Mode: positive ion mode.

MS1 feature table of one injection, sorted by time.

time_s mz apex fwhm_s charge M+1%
983 841.406 4.4e1 5 - -
983 859.429 4.3e1 4 - -
983 855.463 3.8e1 6 - -
983 881.435 3.2e1 5 - -
983 730.501 2.8e1 3 - -
983 935.527 2.7e1 4 - -
983 939.484 2.6e1 4 - -
983 650.435 2.4e1 8 - -
984 788.604 9.8e1 7 1 43
984 793.561 4.5e1 6 1 74
984 921.465 3.9e1 5 - -
984 188.956 3.3e1 8 - -
984 574.393 2.5e1 7 - -
984 484.385 2.4e1 5 - -
984 781.554 3.7e1 10 - -
984 866.468 3.7e1 4 - -
985 738.540 4.7e1 10 1 67
986 756.541 5.3e1 3 1 73
986 749.537 5.0e1 5 - -
986 171.148 2.3e1 8 - -
986 295.258 5.6e1 5 - -
987 170.096 2.6e1 7 - -
987 750.535 2.3e1 3 - -
988 700.553 9.8e1 7 1 46
988 808.557 2.9e1 3 1 69
988 721.474 2.7e1 5 - -
988 182.189 2.7e1 15 - -
989 661.479 4.2e1 4 - -
989 171.151 2.6e1 3 - -
990 754.530 2.5e1 4 - -
990 335.267 2.5e1 3 - -
990 229.140 3.2e1 2 - -
991 656.528 9.8e1 7 1 49
991 338.280 3.3e1 5 - -
991 633.418 2.3e1 5 - -
992 181.118 3.0e1 6 - -
992 612.502 8.0e1 5 - -
993 381.315 4.6e1 4 - -
993 367.223 2.7e1 5 1 41
993 568.471 7.8e1 4 1 35
